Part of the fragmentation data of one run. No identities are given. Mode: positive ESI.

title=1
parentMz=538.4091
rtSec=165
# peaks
520.389 ... 236
505.121 ... 65
417.061 ... 43
355.323 ... 43
283.055 ... 86
282.068 ... 86
281.070 ... 65
258.127 ... 43
207.038 ... 43
184.079 ... 1000
155.019 ... 22
149.049 ... 22
147.073 ... 43
136.065 ... 43
105.110 ... 22
104.109 ... 861
86.099 ... 65
80.948 ... 65

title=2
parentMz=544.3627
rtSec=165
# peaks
544.357 ... 365
538.406 ... 77
526.350 ... 106
520.425 ... 20
485.297 ... 40
409.146 ... 20
339.308 ... 30
199.046 ... 20
184.081 ... 1000
146.993 ... 20
104.108 ... 345
86.096 ... 40

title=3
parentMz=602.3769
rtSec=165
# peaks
602.371 ... 1000
584.436 ... 253
544.374 ... 316
368.730 ... 126
310.765 ... 63
290.753 ... 63
264.074 ... 63
263.066 ... 63
262.057 ... 578
244.047 ... 126
184.081 ... 559
182.084 ... 63
136.064 ... 63
125.003 ... 63
104.106 ... 500
86.107 ... 63
74.042 ... 63
56.960 ... 63

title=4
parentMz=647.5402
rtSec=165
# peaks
629.516 ... 60
602.382 ... 301
551.239 ... 60
512.125 ... 121
484.926 ... 60
442.206 ... 52
438.290 ... 52
437.849 ... 52
437.428 ... 52
437.270 ... 52
436.670 ... 52
329.022 ... 60
262.052 ... 121
184.081 ... 1000
136.067 ... 121
133.939 ... 60
86.103 ... 121
62.906 ... 60

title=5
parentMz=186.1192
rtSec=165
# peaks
140.026 ... 500
135.844 ... 500
109.106 ... 500
93.059 ... 500
86.895 ... 428
86.104 ... 1000
82.872 ... 428
81.946 ... 428
81.070 ... 428
74.934 ... 428
74.099 ... 428
70.027 ... 428
64.062 ... 428
59.911 ... 428
53.975 ... 428
52.983 ... 428
46.048 ... 428
45.074 ... 428

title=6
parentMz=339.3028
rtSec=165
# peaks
339.298 ... 1000
302.020 ... 1000
280.129 ... 1000
262.152 ... 1000
256.970 ... 1000
242.774 ... 1000
233.022 ... 1000
212.861 ... 1000
212.185 ... 1000
211.840 ... 857
210.231 ... 857
206.012 ... 857
201.018 ... 857
197.007 ... 857
156.946 ... 1000
95.083 ... 1000
83.082 ... 1000
55.058 ... 1000

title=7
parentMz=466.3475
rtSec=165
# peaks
466.344 ... 1000
312.343 ... 20
294.325 ... 30
240.105 ... 99
184.075 ... 86
181.030 ... 50
149.127 ... 10
125.013 ... 20
123.125 ... 10
114.890 ... 10
104.111 ... 281
97.099 ... 10
86.103 ... 59
85.025 ... 10
71.077 ... 10
60.082 ... 20
57.014 ... 10
44.053 ... 10

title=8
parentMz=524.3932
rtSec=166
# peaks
524.392 ... 705
506.379 ... 111
341.315 ... 15
258.118 ... 18
186.083 ... 16
185.082 ... 25
184.079 ... 1000
104.111 ... 553
86.099 ... 30

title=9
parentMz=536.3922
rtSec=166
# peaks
536.386 ... 299
524.392 ... 1000
518.378 ... 36
506.385 ... 139
503.123 ... 26
447.307 ... 19
415.048 ... 48
341.320 ... 19
341.032 ... 19
326.978 ... 19
281.063 ... 85
258.118 ... 19
221.090 ... 19
184.081 ... 727
147.068 ... 56
104.109 ... 404
86.097 ... 26
73.047 ... 13

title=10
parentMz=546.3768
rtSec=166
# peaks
546.376 ... 558
536.396 ... 213
528.367 ... 67
518.378 ... 67
487.287 ... 258
415.046 ... 67
363.302 ... 67
341.024 ... 67
281.051 ... 67
186.092 ... 33
185.072 ... 33
184.077 ... 1000
146.977 ... 33
136.065 ... 33
105.108 ... 33
104.108 ... 822
86.096 ... 100
60.081 ... 33

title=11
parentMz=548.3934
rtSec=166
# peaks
546.373 ... 221
530.378 ... 166
487.293 ... 110
322.178 ... 55
284.113 ... 55
266.898 ... 55
266.108 ... 55
261.034 ... 55
258.809 ... 55
258.104 ... 55
256.821 ... 55
247.168 ... 55
213.173 ... 55
199.185 ... 55
186.089 ... 55
184.081 ... 979
147.957 ... 55
104.111 ... 1000

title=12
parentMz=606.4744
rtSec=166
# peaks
606.472 ... 1000
604.608 ... 26
588.466 ... 132
584.959 ... 26
548.411 ... 53
546.356 ... 53
530.359 ... 26
492.207 ... 26
466.517 ... 26
423.396 ... 53
407.814 ... 26
358.986 ... 23
356.206 ... 23
327.235 ... 26
184.079 ... 300
166.148 ... 26
104.111 ... 393
73.079 ... 26

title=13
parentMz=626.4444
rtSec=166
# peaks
626.441 ... 1000
608.426 ... 147
606.465 ... 63
588.466 ... 32
443.371 ... 32
362.092 ... 174
344.096 ... 63
288.059 ... 16
285.019 ... 16
266.102 ... 16
258.116 ... 32
222.075 ... 16
218.162 ... 16
184.077 ... 474
139.873 ... 16
104.109 ... 585
86.101 ... 47
61.042 ... 16

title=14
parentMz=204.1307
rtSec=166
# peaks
158.126 ... 16
86.099 ... 1000
69.070 ... 98
45.034 ... 43
44.050 ... 62

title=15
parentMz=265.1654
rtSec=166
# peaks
251.991 ... 81
248.830 ... 81
223.979 ... 577
196.977 ... 203
158.123 ... 41
149.926 ... 41
149.089 ... 41
136.065 ... 246
120.084 ... 1000
104.058 ... 41
100.051 ... 41
93.076 ... 41
86.097 ... 612
72.089 ... 41
71.979 ... 41
69.070 ... 81
67.056 ... 41
58.890 ... 41

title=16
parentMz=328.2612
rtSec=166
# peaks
292.193 ... 500
269.134 ... 500
254.141 ... 500
236.130 ... 500
223.187 ... 500
208.141 ... 500
198.081 ... 500
156.070 ... 500
149.070 ... 500
138.053 ... 500
136.059 ... 500
122.039 ... 500
120.083 ... 500
98.987 ... 1000
85.035 ... 1000
77.041 ... 1000
70.031 ... 1000
57.071 ... 500

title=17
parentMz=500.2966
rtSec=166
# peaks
485.418 ... 250
458.405 ... 250
401.028 ... 250
359.276 ... 1000
304.946 ... 250
267.217 ... 250
265.009 ... 214
263.061 ... 214
225.108 ... 250
184.837 ... 250
171.121 ... 250
147.117 ... 250
133.106 ... 250
131.090 ... 500
129.056 ... 250
107.086 ... 250
96.925 ... 250
95.085 ... 250

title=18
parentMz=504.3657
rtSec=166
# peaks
504.360 ... 499
461.286 ... 126
384.099 ... 189
367.059 ... 126
363.302 ... 1000
341.312 ... 126
339.070 ... 189
311.070 ... 126
258.068 ... 126
185.038 ... 126
165.111 ... 63
155.024 ... 63
151.050 ... 126
135.121 ... 63
120.976 ... 63
109.103 ... 63
86.100 ... 126
81.073 ... 63

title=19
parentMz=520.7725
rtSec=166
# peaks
513.067 ... 25
504.357 ... 75
503.363 ... 25
502.351 ... 25
461.271 ... 25
363.310 ... 50
337.292 ... 50
333.229 ... 21
330.891 ... 21
322.062 ... 21
270.831 ... 25
199.038 ... 25
185.089 ... 50
184.079 ... 1000
125.009 ... 50
104.115 ... 50
89.071 ... 25
86.101 ... 50

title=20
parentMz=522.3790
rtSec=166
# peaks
522.379 ... 235
504.363 ... 37
184.081 ... 1000
104.109 ... 182
86.099 ... 16

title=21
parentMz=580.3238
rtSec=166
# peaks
580.322 ... 17
522.379 ... 693
504.363 ... 108
445.285 ... 17
339.301 ... 24
258.125 ... 13
240.109 ... 13
184.081 ... 1000
104.108 ... 148
86.099 ... 13

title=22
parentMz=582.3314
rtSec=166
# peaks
580.437 ... 212
546.359 ... 106
544.144 ... 106
524.401 ... 212
523.160 ... 106
490.335 ... 106
469.350 ... 106
465.916 ... 106
441.346 ... 106
398.219 ... 106
318.122 ... 106
242.021 ... 106
231.155 ... 106
185.059 ... 106
184.079 ... 212
104.111 ... 1000
90.910 ... 106
86.097 ... 106

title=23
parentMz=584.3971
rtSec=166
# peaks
541.361 ... 200
524.314 ... 200
492.559 ... 200
490.313 ... 200
487.768 ... 200
472.714 ... 200
443.365 ... 1000
412.373 ... 400
223.838 ... 200
216.060 ... 200
203.257 ... 200
186.062 ... 200
184.079 ... 400
173.029 ... 200
169.864 ... 200
159.096 ... 200
104.111 ... 600
44.048 ... 200

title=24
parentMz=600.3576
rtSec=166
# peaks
582.427 ... 131
525.921 ... 44
443.368 ... 87
386.273 ... 44
362.097 ... 175
358.347 ... 44
339.295 ... 87
262.057 ... 1000
185.093 ... 44
184.075 ... 587
182.088 ... 87
175.970 ... 44
166.072 ... 44
105.114 ... 44
104.111 ... 628
86.096 ... 87
71.074 ... 44
52.070 ... 44

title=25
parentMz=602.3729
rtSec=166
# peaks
602.371 ... 1000
600.417 ... 212
584.361 ... 106
582.399 ... 106
341.315 ... 106
339.295 ... 53
310.760 ... 53
285.080 ... 53
266.104 ... 53
264.061 ... 159
262.061 ... 579
244.041 ... 106
184.089 ... 106
182.086 ... 53
167.064 ... 53
105.114 ... 53
104.112 ... 159
64.883 ... 53

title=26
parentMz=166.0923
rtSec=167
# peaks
121.032 ... 667
120.092 ... 667
109.058 ... 333
103.061 ... 1000
80.050 ... 333
79.058 ... 333
77.043 ... 333
75.942 ... 333
74.059 ... 286
65.020 ... 286
63.089 ... 286
61.017 ... 286
57.976 ... 286
49.945 ... 286
47.975 ... 286
46.016 ... 286
45.017 ... 286
43.926 ... 286

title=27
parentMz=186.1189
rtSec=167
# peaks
171.086 ... 250
169.044 ... 250
168.059 ... 250
120.087 ... 250
102.060 ... 250
98.068 ... 250
86.097 ... 1000
70.068 ... 500
69.074 ... 250
68.095 ... 214
65.062 ... 214
60.947 ... 214
59.911 ... 214
57.069 ... 214
51.000 ... 214
47.977 ... 214
45.040 ... 250
44.050 ... 214

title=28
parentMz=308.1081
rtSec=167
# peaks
167.028 ... 667
166.870 ... 333
163.063 ... 333
162.025 ... 333
155.131 ... 333
151.040 ... 333
147.083 ... 333
141.006 ... 333
135.031 ... 333
125.055 ... 333
122.992 ... 1000
115.075 ... 667
101.075 ... 333
84.046 ... 333
80.952 ... 333
78.986 ... 667
69.070 ... 667
50.039 ... 333

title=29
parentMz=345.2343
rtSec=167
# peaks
310.188 ... 667
282.202 ... 1000
265.172 ... 667
218.060 ... 333
210.190 ... 1000
192.021 ... 333
155.108 ... 333
152.102 ... 333
140.981 ... 333
136.039 ... 333
122.995 ... 667
113.049 ... 333
111.921 ... 333
105.005 ... 333
86.096 ... 333
85.022 ... 333
72.080 ... 333
56.050 ... 1000

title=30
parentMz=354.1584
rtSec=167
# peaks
293.143 ... 400
292.159 ... 600
282.200 ... 400
281.146 ... 600
275.125 ... 800
267.114 ... 400
263.125 ... 400
225.095 ... 1000
207.086 ... 400
181.098 ... 400
163.092 ... 1000
159.096 ... 400
152.079 ... 600
150.058 ... 800
134.066 ... 400
130.064 ... 600
88.067 ... 200
59.054 ... 200

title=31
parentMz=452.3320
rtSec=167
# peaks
452.332 ... 1000
298.319 ... 53
249.110 ... 53
240.109 ... 167
184.075 ... 79
181.032 ... 132
166.061 ... 26
136.064 ... 26
133.093 ... 26
130.066 ... 53
125.003 ... 53
104.109 ... 418
87.950 ... 26
86.099 ... 79
82.086 ... 26
74.070 ... 26
60.083 ... 26
44.052 ... 26

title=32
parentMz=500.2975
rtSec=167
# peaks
452.335 ... 1000
359.281 ... 316
328.266 ... 211
280.282 ... 105
221.809 ... 105
215.878 ... 105
184.070 ... 105
179.042 ... 105
159.840 ... 105
133.105 ... 105
129.052 ... 105
107.094 ... 211
104.112 ... 105
95.085 ... 105
93.072 ... 105
91.052 ... 105
75.075 ... 105
71.014 ... 105

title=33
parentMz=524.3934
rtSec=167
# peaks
524.392 ... 876
506.379 ... 128
341.323 ... 17
258.118 ... 21
186.089 ... 12
185.082 ... 26
184.081 ... 1000
105.113 ... 14
104.111 ... 716
86.100 ... 24

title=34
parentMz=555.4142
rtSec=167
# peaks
524.395 ... 1000
522.781 ... 14
506.379 ... 174
341.323 ... 23
258.134 ... 14
185.080 ... 14
184.081 ... 573
104.109 ... 271
86.101 ... 14

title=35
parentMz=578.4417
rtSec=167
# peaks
578.435 ... 1000
560.433 ... 266
535.313 ... 49
530.194 ... 49
519.185 ... 49
461.232 ... 24
457.199 ... 24
437.108 ... 24
435.297 ... 24
342.838 ... 24
325.737 ... 24
312.311 ... 24
184.079 ... 872
104.109 ... 447
102.997 ... 24
86.099 ... 24
76.989 ... 24
60.083 ... 49

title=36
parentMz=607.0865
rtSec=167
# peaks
578.438 ... 1000
560.430 ... 582
547.872 ... 145
517.179 ... 145
499.954 ... 145
488.249 ... 145
420.042 ... 125
414.453 ... 125
355.146 ... 125
351.240 ... 145
265.149 ... 145
214.174 ... 145
194.892 ... 145
184.073 ... 436
162.185 ... 145
104.111 ... 436
92.008 ... 145
72.068 ... 145

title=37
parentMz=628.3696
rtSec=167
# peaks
364.103 ... 246
362.103 ... 1000
345.278 ... 246
344.086 ... 368
342.308 ... 246
288.066 ... 123
266.104 ... 246
252.984 ... 123
208.093 ... 123
204.186 ... 123
201.127 ... 123
200.848 ... 123
184.087 ... 123
121.106 ... 123
105.111 ... 246
104.114 ... 123
60.083 ... 123
42.983 ... 123

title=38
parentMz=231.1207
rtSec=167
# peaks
159.100 ... 1000
152.045 ... 1000
144.090 ... 857
135.100 ... 857
134.016 ... 1000
132.973 ... 1000
132.077 ... 1000
130.067 ... 857
119.976 ... 1000
115.930 ... 1000
85.938 ... 857
81.954 ... 857
81.077 ... 857
80.917 ... 857
79.107 ... 1000
77.040 ... 857
76.932 ... 857
76.052 ... 857

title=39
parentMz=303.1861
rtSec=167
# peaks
303.189 ... 400
258.159 ... 600
257.125 ... 200
240.144 ... 1000
223.115 ... 200
206.157 ... 200
182.162 ... 600
179.108 ... 200
159.116 ... 200
152.020 ... 200
147.122 ... 200
145.097 ... 200
137.046 ... 200
121.110 ... 600
87.027 ... 400
86.006 ... 400
81.067 ... 200
67.053 ... 200

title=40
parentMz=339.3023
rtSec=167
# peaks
182.156 ... 333
156.035 ... 333
139.117 ... 333
135.126 ... 333
125.102 ... 333
121.922 ... 333
121.109 ... 333
107.090 ... 667
97.099 ... 667
95.090 ... 667
83.088 ... 1000
81.073 ... 667
71.088 ... 333
69.074 ... 667
67.056 ... 333
57.038 ... 667
55.057 ... 667
43.019 ... 333

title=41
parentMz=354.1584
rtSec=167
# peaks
281.141 ... 337
280.124 ... 168
275.118 ... 252
267.125 ... 421
263.125 ... 252
249.110 ... 168
225.093 ... 421
221.111 ... 168
207.080 ... 421
182.088 ... 168
181.105 ... 168
175.173 ... 168
163.095 ... 252
159.096 ... 168
152.074 ... 1000
150.058 ... 565
140.073 ... 168
130.067 ... 666

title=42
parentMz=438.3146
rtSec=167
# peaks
420.305 ... 302
293.136 ... 201
284.312 ... 503
266.292 ... 1000
227.204 ... 201
225.080 ... 101
198.018 ... 101
193.052 ... 101
184.081 ... 201
171.130 ... 101
155.014 ... 201
152.076 ... 201
150.063 ... 101
136.065 ... 201
133.085 ... 101
125.003 ... 201
83.069 ... 101
44.050 ... 616

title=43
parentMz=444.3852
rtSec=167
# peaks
444.390 ... 1000
379.847 ... 57
367.293 ... 115
365.295 ... 57
354.987 ... 57
299.143 ... 57
297.209 ... 57
284.307 ... 57
266.290 ... 115
221.920 ... 57
204.118 ... 57
162.101 ... 57
145.048 ... 115
136.062 ... 57
85.032 ... 482
60.086 ... 115
44.927 ... 57
41.000 ... 57

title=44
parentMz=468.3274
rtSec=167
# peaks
450.314 ... 19
444.384 ... 11
327.304 ... 19
285.256 ... 19
184.079 ... 1000
136.067 ... 15
125.000 ... 15
104.106 ... 15
86.099 ... 19
85.030 ... 11

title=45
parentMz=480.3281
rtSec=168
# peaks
339.301 ... 1000
308.305 ... 18
265.270 ... 14
247.246 ... 15
184.081 ... 62
135.119 ... 23
121.104 ... 20
111.119 ... 11
109.106 ... 13
107.090 ... 11
104.109 ... 15
97.102 ... 19
95.089 ... 11
93.073 ... 11
83.086 ... 16
69.071 ... 11
67.055 ... 13
44.052 ... 11

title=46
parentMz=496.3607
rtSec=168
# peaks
496.363 ... 98
478.347 ... 26
339.303 ... 17
184.079 ... 1000
104.109 ... 148
86.097 ... 21
60.083 ... 10

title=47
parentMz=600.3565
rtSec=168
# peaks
600.352 ... 273
496.353 ... 201
496.065 ... 13
478.350 ... 88
362.105 ... 55
361.095 ... 13
344.083 ... 19
339.308 ... 13
313.288 ... 25
266.106 ... 13
262.057 ... 94
258.122 ... 13
184.081 ... 1000
182.086 ... 13
125.006 ... 13
106.114 ... 19
104.109 ... 118
86.097 ... 19

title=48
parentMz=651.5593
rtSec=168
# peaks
651.564 ... 1000
600.359 ... 144
262.059 ... 54
201.169 ... 54
145.107 ... 54
119.082 ... 27
111.116 ... 27
108.882 ... 27
105.075 ... 54
104.111 ... 27
99.095 ... 27
95.089 ... 54
93.068 ... 27
83.090 ... 27
81.072 ... 27
71.078 ... 27
57.071 ... 27
40.029 ... 27

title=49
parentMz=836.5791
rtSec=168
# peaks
712.193 ... 39
651.546 ... 1000
650.578 ... 39
649.553 ... 39
637.560 ... 39
577.543 ... 39
565.548 ... 39
525.622 ... 39
477.462 ... 39
375.916 ... 39
372.217 ... 39
341.268 ... 39
297.347 ... 39
263.793 ... 39
210.078 ... 39
184.079 ... 78
159.066 ... 39
119.088 ... 39

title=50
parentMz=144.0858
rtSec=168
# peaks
144.088 ... 924
142.073 ... 87
129.060 ... 87
128.057 ... 130
127.061 ... 217
117.073 ... 1000
116.050 ... 130
115.054 ... 500
103.060 ... 173
98.072 ... 43
91.056 ... 489
90.053 ... 43
89.037 ... 87
85.965 ... 43
77.038 ... 217
75.021 ... 87
70.068 ... 87
65.041 ... 87

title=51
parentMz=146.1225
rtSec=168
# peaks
143.080 ... 16
118.071 ... 11
117.073 ... 11
92.062 ... 11
91.057 ... 11
87.046 ... 1000
86.099 ... 11
60.082 ... 86
59.073 ... 11
58.067 ... 16
56.051 ... 11
43.018 ... 558

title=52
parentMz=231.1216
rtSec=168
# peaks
228.966 ... 250
203.097 ... 250
170.091 ... 250
159.098 ... 500
151.135 ... 214
150.893 ... 214
143.053 ... 250
132.082 ... 1000
130.074 ... 500
129.025 ... 250
128.019 ... 250
116.053 ... 250
87.046 ... 750
86.045 ... 250
76.926 ... 500
74.933 ... 750
58.942 ... 250
43.018 ... 500

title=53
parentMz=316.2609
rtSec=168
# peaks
257.186 ... 42
256.112 ... 31
231.123 ... 21
188.071 ... 21
170.064 ... 21
169.079 ... 21
159.094 ... 52
155.152 ... 31
146.065 ... 42
144.105 ... 42
132.087 ... 21
130.072 ... 21
85.029 ... 1000
81.077 ... 10
67.053 ... 10
60.082 ... 52
57.033 ... 31
43.057 ... 10

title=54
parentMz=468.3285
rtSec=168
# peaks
468.325 ... 15
285.256 ... 12
184.079 ... 1000
125.003 ... 14
86.099 ... 31

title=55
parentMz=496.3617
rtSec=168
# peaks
496.360 ... 141
478.350 ... 29
184.079 ... 1000
104.109 ... 165
86.098 ... 21

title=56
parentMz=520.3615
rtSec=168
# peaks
520.361 ... 375
508.364 ... 37
502.346 ... 94
337.290 ... 15
258.120 ... 15
184.077 ... 1000
125.005 ... 22
104.109 ... 282
86.096 ... 48
60.082 ... 15

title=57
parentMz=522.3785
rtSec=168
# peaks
522.376 ... 803
504.367 ... 112
339.303 ... 14
258.120 ... 23
184.079 ... 1000
104.111 ... 727
86.098 ... 41

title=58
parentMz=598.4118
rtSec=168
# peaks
598.408 ... 180
580.394 ... 25
522.376 ... 1000
504.354 ... 161
339.322 ... 20
258.123 ... 25
184.079 ... 551
104.111 ... 415
86.100 ... 38

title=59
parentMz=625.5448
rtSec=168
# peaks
625.549 ... 1000
598.411 ... 251
339.301 ... 389
161.131 ... 66
135.119 ... 66
121.106 ... 66
119.090 ... 44
117.071 ... 66
109.104 ... 66
105.074 ... 44
104.111 ... 44
97.103 ... 66
93.073 ... 66
91.058 ... 66
83.087 ... 66
81.068 ... 44
79.055 ... 44
69.073 ... 44

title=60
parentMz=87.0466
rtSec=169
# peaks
72.014 ... 500
67.974 ... 428
64.927 ... 428
58.986 ... 428
57.064 ... 428
56.076 ... 428
55.917 ... 428
53.040 ... 428
50.035 ... 428
49.898 ... 428
49.056 ... 428
43.018 ... 1000

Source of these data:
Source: Homo sapiens
MS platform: ABI Sciex 6600 TripleTOF
This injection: genotype: wild type; material: breast cancer cells; strain: MCF-7; chromatography: Reversed phase; ACQUITY UPLC BEH Amide (100 x 2.1mm,1.7um)
Data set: Untargeted metabolomic profile in control and YEATS4 knockdown MCF-7 cells
